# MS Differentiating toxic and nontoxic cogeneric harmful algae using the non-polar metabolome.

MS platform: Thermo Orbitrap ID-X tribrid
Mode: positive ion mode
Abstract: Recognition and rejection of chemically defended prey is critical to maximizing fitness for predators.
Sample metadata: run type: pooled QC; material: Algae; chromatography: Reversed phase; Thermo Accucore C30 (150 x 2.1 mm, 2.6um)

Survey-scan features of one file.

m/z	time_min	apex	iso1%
1014.739	5.22	1.3e6	79
741.575	5.22	1.0e6	54
1056.786	5.23	1.9e6	71
678.614	5.23	1.1e6	44
582.593	5.23	1.0e6	40
986.708	5.24	2.2e6	60
624.640	5.24	1.8e6	52
638.656	5.24	1.6e6	45
655.538	5.24	1.2e6	50
794.591	5.24	8.9e5	54
538.483	5.24	7.7e5	39
607.541	5.24	7.7e5	-
566.514	5.24	6.8e5	35
720.662	5.24	6.1e5	43
521.456	5.24	5.9e5	34
537.535	5.25	3.2e6	40
1068.669	5.25	9.0e5	72
928.664	5.26	1.6e6	62
864.635	5.26	9.0e5	-
629.454	5.26	8.5e5	45
681.468	5.26	7.6e5	28
562.483	5.27	3.7e6	40
1010.708	5.27	1.5e6	55
794.591	5.27	1.1e6	43
977.600	5.27	7.4e5	58
573.488	5.28	4.2e6	39
636.556	5.28	3.0e6	51
633.557	5.28	2.9e6	46
591.518	5.28	1.2e6	-
313.274	5.28	1.1e6	29
966.682	5.28	9.8e5	73
257.190	5.28	9.6e5	16
335.258	5.28	9.5e5	22
578.514	5.28	9.4e5	29
1199.016	5.28	9.1e5	70
567.438	5.28	7.7e5	32
239.179	5.28	7.4e5	-
633.565	5.28	6.2e5	-
792.575	5.29	2.8e6	46
799.605	5.29	1.3e6	-
1500.029	5.29	1.2e6	123
624.556	5.29	1.1e6	38
1815.212	5.29	7.7e5	101
659.572	5.30	1.7e6	49
1545.087	5.30	8.4e5	120
1482.019	5.30	5.9e5	114
912.538	5.31	3.9e6	37
1522.011	5.31	2.1e6	122
954.595	5.31	1.3e6	82
532.439	5.31	8.3e5	40
1229.987	5.31	5.8e5	120
1010.658	5.32	4.5e6	76
931.519	5.32	4.1e6	65
1818.067	5.32	1.8e6	155
894.529	5.32	8.6e5	27
950.687	5.32	7.4e5	83
560.471	5.32	5.5e5	41
1088.834	5.33	1.4e6	86
639.496	5.33	1.1e6	46
1548.027	5.33	6.1e5	112
1572.026	5.36	7.4e5	116
760.588	5.37	4.4e6	55
590.514	5.37	3.0e6	40
788.619	5.37	5.9e5	52
632.561	5.38	1.8e6	45
564.535	5.38	9.0e5	47
289.216	5.39	4.4e6	20
613.624	5.39	9.8e5	54
646.577	5.39	7.5e5	37
735.661	5.39	6.5e5	42
562.483	5.40	2.4e6	-
924.692	5.40	1.4e6	48
948.671	5.40	1.1e6	59
685.551	5.40	8.3e5	-
962.708	5.40	8.2e5	49
257.190	5.40	7.1e5	-
848.640	5.40	6.1e5	-
714.521	5.40	5.7e5	70
623.503	5.40	3.7e6	53
1299.047	5.40	2.3e6	100
679.470	5.40	1.3e6	50
731.483	5.40	6.6e5	54
702.547	5.40	6.4e5	44
1010.289	5.40	5.5e5	-
800.604	5.41	1.7e6	54
311.237	5.41	6.8e5	23
1011.289	5.41	5.7e5	-
924.525	5.42	3.4e6	-
907.522	5.42	3.0e6	-
1012.637	5.42	1.8e6	56
385.274	5.42	9.6e5	38
860.661	5.42	7.0e5	62
928.533	5.43	2.8e6	36
632.525	5.43	1.7e6	43
1566.039	5.43	1.3e6	129
1026.653	5.43	8.4e5	80
800.625	5.43	8.0e5	51
693.614	5.44	9.4e5	70
992.697	5.44	8.6e5	62
968.697	5.44	7.7e5	-
947.514	5.44	7.3e5	-
866.651	5.44	5.5e5	74
1330.018	5.45	2.9e6	106
779.565	5.45	1.6e6	44
782.593	5.45	1.2e6	46
868.535	5.45	9.8e5	-
1325.063	5.45	9.2e5	110
869.538	5.45	8.9e5	30
173.448	5.45	6.0e5	-
1592.055	5.45	5.7e5	104
667.530	5.46	3.4e6	50
339.289	5.46	2.3e6	35
452.483	5.46	2.0e6	38
649.519	5.46	1.7e6	40
923.553	5.46	1.3e6	71
969.701	5.47	5.8e5	-
846.624	5.47	5.6e5	58
1356.034	5.48	2.1e6	102
711.567	5.48	7.6e5	58
886.677	5.49	1.6e6	59
719.630	5.49	8.4e5	57
1012.724	5.50	2.6e6	55
956.755	5.50	1.3e6	61
705.486	5.50	8.5e5	65
918.682	5.50	7.9e5	-
970.771	5.51	6.0e5	75
593.457	5.51	3.6e6	40
838.635	5.51	3.3e6	62
815.559	5.51	2.8e6	56
1082.802	5.51	1.5e6	82
1096.817	5.51	1.0e6	81
1040.755	5.51	9.0e5	72
914.708	5.51	5.9e5	83
416.373	5.51	5.5e5	-
638.514	5.52	1.1e6	48
910.677	5.52	8.4e5	75
792.575	5.53	9.3e5	55
980.755	5.53	8.5e5	63
615.438	5.53	7.3e5	43
938.708	5.53	6.8e5	63
479.392	5.53	6.1e5	-
994.771	5.53	5.7e5	74
616.530	5.56	6.9e5	43
818.591	5.57	4.4e6	52
436.342	5.58	1.6e6	29
733.609	5.58	1.1e6	48
536.613	5.60	1.2e6	43
413.266	5.60	7.0e5	32
563.465	5.62	4.6e6	36
1103.940	5.62	4.1e6	74
523.472	5.62	7.0e5	39
569.617	5.63	1.8e6	-
558.509	5.63	1.6e6	36
1129.955	5.64	2.8e6	92
998.667	5.64	5.7e5	-
483.516	5.65	1.1e6	13
1497.170	5.66	5.6e5	89
549.488	5.67	1.9e6	47
1151.016	5.67	8.1e5	96
1048.000	5.67	7.2e5	79
588.499	5.68	7.7e5	-
832.606	5.69	1.4e6	53
920.697	5.69	7.0e5	60
871.786	5.69	6.2e5	66
715.527	5.70	1.6e6	47
526.567	5.70	1.4e6	36
962.011	5.70	1.1e6	75
1057.277	5.70	1.1e6	57
1056.276	5.70	9.3e5	-
994.713	5.70	8.1e5	93
1042.792	5.70	7.5e5	61
503.491	5.70	6.7e5	33
1069.982	5.70	5.9e5	85
673.588	5.70	5.8e5	52
507.525	5.71	2.0e6	36
639.496	5.71	1.1e6	40
1064.707	5.71	7.0e5	77
738.603	5.71	6.4e5	72
1205.987	5.71	6.0e5	72
1248.376	5.72	3.4e6	103
594.630	5.72	9.9e5	34
608.645	5.72	5.9e5	41
1232.002	5.72	5.7e5	79
634.541	5.73	3.8e6	41
988.724	5.73	3.1e6	56
1058.802	5.73	2.4e6	88
665.512	5.73	2.3e6	46
755.591	5.73	1.8e6	47
1247.356	5.73	1.8e6	81
1072.817	5.73	1.6e6	79
1016.755	5.73	1.2e6	75
1420.049	5.73	1.2e6	70
643.530	5.73	6.1e5	45
849.517	5.74	2.7e6	66
800.604	5.74	2.4e6	57
814.619	5.74	1.5e6	-
778.667	5.74	9.2e5	61
688.588	5.74	6.4e5	66
733.609	5.74	2.9e6	45
820.714	5.74	7.7e5	49
907.522	5.75	4.7e6	74
936.622	5.75	7.1e5	75
942.549	5.76	3.4e6	30
766.577	5.76	3.1e6	52
924.729	5.76	1.4e6	62
912.693	5.76	5.8e5	52
1040.669	5.77	4.6e6	75
938.541	5.77	3.7e6	-
1878.088	5.77	1.1e6	138
1029.654	5.77	6.3e5	30
961.530	5.78	2.1e6	89
686.572	5.79	2.2e6	44
707.594	5.79	6.1e5	49
1108.817	5.80	4.6e6	82
1038.739	5.80	4.2e6	76
1122.833	5.80	3.4e6	81
1066.770	5.80	2.6e6	77
1043.695	5.81	1.1e6	60
566.551	5.83	1.1e6	37
672.593	5.84	2.4e6	46
649.517	5.85	1.9e6	52
762.217	5.86	9.9e5	37
614.514	5.86	5.9e5	52
786.253	5.86	1.0e6	57
545.454	5.86	6.1e5	-
568.530	5.87	1.8e6	38
523.472	5.87	1.2e6	40
984.606	5.87	1.2e6	66
785.233	5.87	1.0e6	55
540.499	5.87	7.6e5	39
638.572	5.87	5.7e5	58
615.496	5.88	3.1e6	48
1208.003	5.88	1.0e6	100
575.503	5.88	6.1e5	48
1028.659	5.89	6.5e5	-
507.525	5.89	6.2e5	41
436.342	5.93	1.6e6	25
636.556	5.94	1.4e6	40
1084.308	5.94	6.4e5	84
1083.287	5.95	9.6e5	88
413.266	5.95	6.9e5	-
762.603	5.97	7.7e5	66
916.724	5.98	1.4e6	61
958.771	5.99	2.7e6	61
972.786	5.99	1.7e6	61
888.692	5.99	1.4e6	61
893.648	5.99	5.7e5	59
660.556	6.02	1.1e6	44
629.550	6.04	1.2e6	45
951.584	6.04	6.1e5	72
1056.276	6.05	2.1e6	88
351.253	6.05	6.0e5	29
1084.839	6.06	1.0e6	66
982.771	6.07	6.3e5	75
1022.802	6.09	3.3e6	72
938.708	6.09	3.2e6	65
966.739	6.09	2.8e6	64
943.663	6.09	1.4e6	66
614.514	6.09	6.1e5	55
642.546	6.09	6.0e5	-
946.713	6.11	6.7e5	-
892.666	6.12	6.3e5	60
1280.075	6.13	1.1e6	87
610.541	6.13	8.7e5	41
590.548	6.13	6.1e5	46
1110.833	6.13	6.0e5	78
832.607	6.18	1.2e6	58
918.682	6.18	9.9e5	68
565.567	6.19	4.1e6	40
666.687	6.19	3.0e6	43
652.672	6.19	2.6e6	45
610.625	6.19	1.1e6	39
820.607	6.19	6.6e5	42
1068.700	6.20	4.7e6	82
966.572	6.20	2.8e6	-
970.580	6.20	2.0e6	32
636.556	6.20	1.2e6	48
989.561	6.20	1.2e6	77
907.522	6.20	9.3e5	65
1404.913	6.20	6.8e5	89
830.687	6.21	8.4e5	62
980.755	6.21	7.8e5	71
952.724	6.21	7.3e5	77
760.609	6.21	7.1e5	50
1046.744	6.21	6.5e5	-
957.679	6.22	5.8e5	67
844.703	6.22	5.7e5	65
594.546	6.22	5.7e5	38
566.514	6.22	5.5e5	36
910.713	6.23	1.5e6	71
1322.395	6.25	1.9e6	109
1321.375	6.26	1.2e6	100
1066.722	6.27	7.5e5	80
1060.818	6.29	9.0e5	71
990.739	6.29	7.3e5	63
925.488	6.32	2.3e6	67
959.493	6.32	1.7e6	67
712.588	6.32	1.3e6	43
880.703	6.32	1.2e6	59
1030.603	6.32	7.4e5	95
965.480	6.32	7.4e5	62
1044.619	6.32	5.8e5	52
984.786	6.33	2.4e6	66
914.708	6.33	1.8e6	58
942.739	6.33	1.2e6	55
810.625	6.33	1.1e6	51
894.718	6.33	7.1e5	69
908.755	6.33	3.0e6	70
691.527	6.33	2.6e6	42
922.771	6.33	2.0e6	60
838.677	6.33	1.9e6	62
644.561	6.33	1.8e6	55
866.708	6.33	1.6e6	53
998.802	6.33	1.6e6	64
843.632	6.33	5.9e5	53
900.671	6.33	5.6e5	51
714.603	6.34	1.6e6	49
900.729	6.34	1.3e6	70
906.718	6.34	5.7e5	-
649.517	6.34	5.5e5	45
938.708	6.36	1.3e6	67
660.556	6.36	1.1e6	40
966.739	6.36	1.0e6	62
1008.786	6.37	1.8e6	67
1022.802	6.37	1.0e6	80
747.625	6.37	1.0e6	52
1048.818	6.37	8.4e5	78
480.514	6.37	7.6e5	37
992.755	6.37	6.6e5	67
1034.802	6.38	1.3e6	68
964.724	6.38	1.2e6	60
906.661	6.40	3.1e6	69
883.585	6.40	1.5e6	61
948.708	6.40	8.8e5	65
1166.787	6.40	7.8e5	83
842.687	6.40	6.0e5	60
1068.700	6.41	1.8e6	95
970.580	6.41	1.0e6	42
672.593	6.41	9.8e5	42
866.630	6.41	9.4e5	59
989.561	6.41	5.6e5	96
1054.684	6.42	2.7e6	72
966.572	6.42	1.2e6	-
1070.823	6.42	1.2e6	74
479.392	6.42	7.8e5	-
911.745	6.42	7.6e5	66
1022.744	6.42	7.5e5	57
1092.738	6.43	2.6e6	66
762.709	6.43	8.5e5	51
880.724	6.43	6.8e5	62
1157.306	6.43	6.5e5	113
854.630	6.44	8.6e5	66
857.648	6.44	7.6e5	49
883.664	6.44	6.5e5	56
1158.326	6.44	5.8e5	86
859.252	6.44	3.8e6	64
1160.003	6.45	3.9e6	77
860.272	6.45	2.3e6	54
697.586	6.45	1.4e6	40
723.601	6.45	1.2e6	45
878.708	6.45	1.1e6	47
852.692	6.45	1.0e6	56
720.662	6.45	8.0e5	47
746.677	6.45	7.3e5	36
1380.913	6.45	6.8e5	79
788.724	6.45	5.9e5	59
591.496	6.46	4.7e6	42
701.619	6.46	3.0e6	43
675.604	6.46	2.7e6	45
872.698	6.46	1.2e6	60
551.503	6.46	1.2e6	48
1155.047	6.46	1.1e6	57
800.604	6.46	1.1e6	-
960.786	6.46	7.9e5	90
586.541	6.47	4.1e6	40
890.708	6.47	1.6e6	70
1094.753	6.47	7.9e5	84
1066.755	6.47	6.7e5	85
974.802	6.47	6.4e5	56
1181.063	6.48	2.3e6	85
371.316	6.48	1.6e6	33
392.288	6.48	1.5e6	-
920.698	6.48	1.2e6	77
313.274	6.48	1.2e6	28
640.588	6.48	1.1e6	46
896.698	6.48	8.7e5	74
339.289	6.48	8.5e5	30
899.818	6.48	6.1e5	82
596.645	6.49	4.5e6	44
577.519	6.49	4.4e6	39
610.661	6.49	3.4e6	35
1207.079	6.49	2.8e6	90
922.714	6.49	2.7e6	71
940.723	6.49	1.9e6	68
916.724	6.49	1.3e6	-
814.619	6.49	1.0e6	-
525.488	6.49	9.4e5	-
1104.063	6.49	8.3e5	76
554.598	6.49	6.4e5	-
564.644	6.49	6.0e5	54
